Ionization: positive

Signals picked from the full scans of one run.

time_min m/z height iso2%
0.71 223.983 6.2e2 -
0.71 640.870 5.9e2 -
0.71 638.869 4.7e2 -
0.71 639.871 4.5e2 -
0.71 641.869 4.3e2 -
0.71 642.862 3.3e2 -
0.71 225.983 2.8e2 -
0.71 670.821 2.7e2 -
0.71 268.945 2.0e2 -
0.71 114.986 1.9e2 -
0.71 128.017 1.5e2 -
0.71 410.915 1.5e2 -
0.71 414.876 1.5e2 -
0.71 201.970 1.3e2 -
0.71 385.911 1.3e2 -
0.71 612.872 1.1e2 -
0.71 296.941 8.5e1 -
0.71 611.877 8.3e1 -
0.71 386.914 7.9e1 -
0.71 450.895 7.8e1 -
0.72 109.995 8.1e2 -
0.72 182.956 5.6e2 -
0.72 112.003 3.9e2 -
0.72 200.968 3.8e2 -
0.72 671.822 3.5e2 41
0.72 213.911 3.1e2 -
0.72 669.823 3.0e2 -
0.72 382.920 3.0e2 -
0.72 140.959 2.6e2 -
0.72 254.936 2.6e2 -
0.72 413.877 2.5e2 -
0.72 224.986 2.4e2 -
0.72 184.956 2.2e2 -
0.72 183.959 2.2e2 -
0.72 643.857 1.9e2 -
0.72 268.942 1.7e2 -
0.72 383.922 1.7e2 -
0.72 151.032 1.5e2 24
0.72 202.968 1.4e2 -
0.72 444.825 1.2e2 -
0.72 299.898 1.1e2 -
0.72 412.914 1.1e2 -
0.72 269.943 9.4e1 -
0.72 411.917 9.3e1 -
0.72 610.870 8.9e1 -
0.72 525.892 8.9e1 -
0.72 645.842 7.9e1 -
0.73 111.005 3.8e2 -
0.73 214.911 1.2e2 -
0.73 270.940 1.1e2 -
0.73 255.939 1.0e2 -
0.73 555.852 8.2e1 -
0.74 384.921 2.1e2 -
0.74 112.966 9.4e1 -
0.74 700.783 9.2e1 -
0.76 320.859 1.2e3 -
0.76 322.859 5.3e2 -
0.77 488.780 2.7e2 -
0.78 276.868 1.2e2 -
0.79 542.721 6.4e2 -
0.79 458.761 5.6e2 -
0.79 274.869 4.0e2 -
0.79 544.720 3.7e2 -
0.79 526.746 3.3e2 -
0.79 460.760 2.5e2 -
0.79 444.783 1.3e2 -
0.79 290.840 2.7e3 -
0.79 206.877 1.6e3 -
0.79 292.841 9.2e2 -
0.79 208.881 5.3e2 -
0.79 380.760 2.8e2 -
0.79 632.643 2.2e2 -
0.79 124.921 2.2e2 -
0.79 634.638 1.6e2 -
0.80 122.920 1.1e3 -
0.80 790.543 9.0e1 -
0.82 112.894 5.7e2 -
0.82 208.969 4.3e2 -
0.83 185.029 5.0e2 -
0.83 222.025 2.5e2 -
0.83 171.015 2.2e2 -
0.83 175.113 2.0e2 -
0.83 296.060 1.6e2 -
0.83 476.723 1.3e2 -
0.84 305.128 1.1e2 -
0.84 340.802 1.0e2 -
0.85 130.044 4.7e2 -
0.85 186.015 2.8e2 -
0.85 258.105 2.4e2 -
0.85 184.071 1.8e2 -
0.85 310.823 1.4e2 -
0.85 102.052 1.7e2 -
0.86 215.014 2.3e2 -
0.86 104.067 2.2e2 -
0.87 148.055 5.1e2 -
0.87 147.072 3.6e2 -
0.87 219.022 1.8e2 -
0.89 455.108 3.0e2 -
0.90 138.049 4.4e2 -
0.90 293.058 4.9e2 -
0.91 247.038 1.5e2 -
0.92 116.065 4.5e2 -
0.92 490.169 3.6e2 -
0.92 489.183 2.6e2 -
0.92 163.055 7.8e1 -
0.92 264.017 7.8e1 -
0.93 348.061 1.1e3 -
0.93 543.120 8.1e2 13
0.93 335.057 4.4e2 -
0.93 325.106 3.9e2 -
0.93 276.115 2.8e2 -
0.93 1065.300 2.1e2 -
0.93 343.119 2.1e2 -
0.93 127.036 2.1e2 -
0.93 161.088 1.4e2 -
0.93 145.047 1.4e2 -
0.93 706.165 1.0e2 -
0.93 525.147 9.5e1 -
0.94 381.055 3.6e3 -
0.94 365.097 7.0e2 -
0.94 723.179 5.0e2 -
0.94 643.155 1.2e2 -
0.94 484.106 9.6e1 -
0.94 265.011 7.9e1 -
0.95 382.069 1.2e3 -
0.95 383.070 9.6e2 -
0.95 460.193 3.8e2 -
0.95 707.204 1.6e2 -
0.95 613.142 1.2e2 -
0.96 118.082 2.6e2 -
0.96 277.027 2.0e2 -
0.96 859.109 1.2e2 -
0.99 516.997 1.6e2 -
1.00 242.984 5.2e2 -
1.00 280.942 1.3e2 -
1.00 623.049 1.1e2 -
1.12 277.028 8.2e1 -
1.33 118.082 2.9e2 -
1.33 484.104 1.4e2 -
1.33 161.088 9.8e1 -
1.34 348.059 1.1e3 -
1.34 146.089 9.1e1 -
1.41 133.029 8.5e1 -
1.43 150.055 1.7e2 10
1.49 165.051 9.8e1 -
1.50 242.986 2.2e2 -
1.51 169.011 1.9e2 -
1.55 437.966 2.3e2 -
1.55 438.971 2.2e2 -
1.55 138.999 2.1e2 -
1.55 440.980 7.9e1 -
1.56 393.978 2.8e2 -
1.56 129.015 2.2e2 -
1.70 337.084 1.2e2 -
1.79 165.047 6.0e2 -
1.79 123.038 5.8e2 -
1.79 166.055 9.5e1 -
1.80 643.155 5.3e2 -
1.80 644.158 1.7e2 -
1.81 322.077 4.9e2 -
1.81 323.078 1.0e2 -
1.81 130.047 8.6e1 -
1.83 332.130 2.1e2 -
1.84 229.150 7.9e1 -
1.88 182.073 7.3e2 -
1.88 136.072 2.7e2 -
1.88 484.104 1.6e2 -
1.88 147.041 1.2e2 -
1.89 613.145 6.5e2 16
1.89 307.072 5.1e2 -
1.89 484.110 1.8e2 -
1.89 101.020 1.7e2 -
1.89 308.078 1.5e2 -
1.89 183.080 1.2e2 -
1.89 355.068 9.3e1 -
1.89 346.051 8.5e1 -
1.95 348.066 3.3e2 -
1.96 132.095 5.3e2 -
1.98 269.103 3.4e2 -
1.99 268.089 1.3e3 -
1.99 136.057 2.6e2 -
2.04 152.055 7.9e1 -
2.05 132.092 6.5e2 -
2.06 133.102 1.0e2 -
2.11 346.108 2.4e2 -
2.13 334.155 9.1e1 -
2.16 229.151 1.5e2 -
2.16 229.148 1.5e2 -
2.20 261.140 7.8e1 -
2.27 160.072 1.8e2 -
2.55 131.046 1.0e2 -
2.55 167.086 2.7e2 -
2.55 121.080 1.9e2 -
2.61 368.096 1.0e2 -
2.65 369.995 1.0e2 -
2.68 281.144 1.7e2 -
2.71 220.111 5.4e2 -
2.71 404.145 1.8e2 -
2.71 308.085 1.6e2 -
2.73 219.129 1.7e2 -
2.77 404.139 1.8e2 -
2.78 259.039 9.2e1 -
2.85 219.045 1.8e2 -
2.86 203.133 1.2e2 -
2.86 233.143 1.1e2 -
2.90 231.165 7.7e1 -
2.93 474.165 6.5e2 -
2.94 319.132 1.1e2 -
3.01 158.959 7.9e1 -
3.04 298.090 1.0e2 -
3.06 501.114 2.5e2 -
3.10 235.138 3.3e2 -
3.12 229.152 8.1e1 -
3.15 448.181 8.0e2 6
3.15 700.140 1.1e2 -
3.20 205.091 5.4e2 -
3.20 189.066 2.3e2 -
3.21 593.181 1.8e2 -
3.23 353.082 8.6e1 -
3.24 307.163 2.0e2 -
3.26 561.232 1.9e2 -
3.35 265.148 1.4e2 -
3.36 231.165 2.1e2 -
3.51 611.144 1.5e2 -
3.58 438.179 2.7e2 -
3.60 693.064 1.0e2 -
3.60 603.122 8.6e1 -
3.61 582.140 2.1e3 8
3.61 1161.269 2.3e2 -
3.61 580.128 1.4e2 -
3.61 613.124 1.3e2 -
3.61 563.127 1.2e2 -
3.62 579.119 8.6e1 -
3.63 436.166 1.4e2 -
3.64 438.179 2.5e2 -
3.65 177.050 2.2e2 -
3.67 449.097 8.0e1 -
3.75 158.958 8.3e1 -
3.77 408.168 3.2e2 -
3.80 582.139 4.6e3 9
3.80 1214.177 1.2e2 -
3.81 581.102 7.1e3 -
3.81 1741.389 4.0e2 46
3.81 563.125 2.8e2 -
3.81 582.861 1.5e2 -
3.81 603.116 1.2e2 -
3.81 579.119 2.1e2 -
3.81 613.129 1.9e2 -
3.82 406.154 2.5e2 -
3.86 409.173 9.2e1 -
3.86 634.049 8.6e1 -
3.87 579.124 8.8e1 -
3.88 565.134 4.5e3 -
3.88 1145.272 1.7e2 -
3.89 547.133 1.8e2 -
3.89 568.144 1.3e2 -
3.91 233.080 1.1e2 -
3.92 209.148 1.9e2 -
3.93 612.152 3.1e3 6
3.93 449.096 2.5e2 -
3.93 610.138 1.8e2 -
3.93 665.071 1.1e2 -
3.93 1221.292 9.7e1 -
3.93 1274.201 7.9e1 -
3.94 664.056 1.4e2 -
3.94 643.135 1.3e2 -
3.95 515.127 1.9e2 -
3.97 727.191 2.3e2 -
3.99 422.154 9.3e1 -
3.99 291.168 9.3e1 -
3.99 175.144 9.2e1 -
4.01 595.152 2.6e2 -
4.01 337.049 1.2e2 -
4.03 158.958 7.7e1 -
4.04 652.793 1.2e2 -
4.06 566.848 1.7e2 -
4.06 1182.193 1.4e2 -
4.07 565.104 6.8e3 -
4.07 567.142 1.8e3 -
4.07 547.131 5.5e2 -
4.07 1693.410 4.1e2 -
4.07 1129.278 4.0e2 23
4.07 245.181 2.1e2 -
4.07 565.834 1.7e2 -
4.08 341.074 2.1e2 -
4.08 956.115 1.2e2 -
4.09 340.063 9.4e2 -
4.09 727.193 1.1e2 -
4.09 1068.104 9.3e1 -
4.10 437.982 1.0e2 -
4.11 611.151 2.1e2 -
4.11 610.245 1.0e2 -
4.15 773.175 1.2e2 -
4.16 587.118 1.5e2 -
4.16 1182.196 7.8e1 64
4.17 565.122 5.9e3 -
4.17 566.144 2.9e3 -
4.17 547.131 3.4e2 -
4.17 587.125 1.4e2 -
4.19 181.046 8.2e1 -
4.26 237.186 1.1e2 -
4.28 648.071 1.3e2 -
4.29 596.157 3.0e3 7
4.29 433.106 3.0e2 -
4.29 617.136 1.4e2 -
4.29 1242.206 1.1e2 -
4.30 433.100 3.1e2 -
4.30 649.073 1.3e2 -
4.35 480.212 8.4e2 7
4.38 197.076 9.2e1 -
4.39 179.064 1.6e2 -
4.39 779.156 1.0e2 -
4.39 105.031 8.4e1 -
4.41 757.177 7.8e3 16
4.42 787.187 7.3e3 13
4.42 626.167 2.9e3 -
4.42 482.227 9.4e2 -
4.42 819.180 9.9e1 -
4.42 679.077 9.0e1 -
4.42 791.175 8.1e1 -
4.44 219.098 7.8e1 -
4.46 535.132 7.6e2 -
4.47 480.211 7.1e2 -
4.48 579.165 8.4e1 -
4.50 496.210 8.0e1 -
4.51 482.228 6.5e2 -
4.52 801.201 9.8e1 -
4.52 536.215 8.4e1 -
4.52 653.122 1.2e2 -
4.53 683.130 1.3e3 11
4.53 596.163 8.2e1 -
4.56 433.103 4.5e2 -
4.57 496.214 9.4e1 -
4.58 758.183 9.1e1 -
4.59 787.192 2.0e2 -
4.63 347.162 1.7e2 -
4.64 339.062 4.9e2 -
4.65 323.121 1.7e2 -
4.66 503.179 9.4e2 -
4.66 311.121 3.0e2 -
4.66 341.132 2.4e2 -
4.66 593.137 2.3e2 -
4.66 323.124 1.9e2 -
4.66 669.152 1.4e2 -
4.66 520.187 1.3e2 -
4.66 543.173 1.1e2 -
4.67 757.183 6.5e2 14
4.67 358.138 8.8e1 -
4.68 787.193 2.0e2 -
4.68 147.041 1.4e2 -
4.70 331.148 1.4e2 -
4.70 540.225 7.9e1 -
4.72 463.111 3.8e2 -
4.74 449.099 3.2e2 -
4.75 339.067 2.2e2 -
4.77 321.056 2.3e2 -
4.78 801.217 7.9e1 -
4.82 595.160 1.1e2 -
4.85 802.213 3.8e3 10
4.85 823.185 1.2e2 -
4.86 741.185 5.8e3 11
4.86 177.051 9.6e1 -
4.87 493.122 9.4e2 6
4.87 331.072 9.1e2 -
4.87 1541.389 1.0e2 -
4.88 771.175 1.1e4 -
4.88 772.200 5.0e3 9
4.88 773.199 1.7e3 -
4.88 332.080 1.7e2 -
4.89 793.179 1.3e2 -
4.89 825.113 1.2e2 -
4.91 655.174 8.5e2 -
4.91 385.119 1.7e2 -
4.91 509.119 1.4e2 -
4.92 385.124 1.7e2 -
4.99 671.171 1.7e2 -
4.99 577.144 1.3e2 -
5.04 639.175 2.6e3 11
5.04 569.302 7.8e1 -
5.06 655.167 1.2e2 -
5.07 609.169 1.8e2 -
5.09 347.066 1.2e2 -
5.09 509.120 8.6e1 -
5.10 577.142 9.8e2 -
5.12 447.176 1.8e2 -
5.12 317.024 1.1e2 -
5.12 741.188 9.4e2 -
5.12 625.164 4.8e2 -
5.15 801.205 2.3e2 -
5.17 771.196 7.9e2 14
5.18 639.177 9.3e1 -
5.21 503.185 8.3e1 -
5.24 353.077 5.7e2 6
5.26 859.176 7.4e2 16
5.30 493.105 4.4e3 -
5.30 494.117 2.0e3 -
5.30 985.242 1.8e3 18
5.30 495.130 6.3e2 -
5.30 353.080 4.1e2 -
5.30 1038.156 1.3e2 -
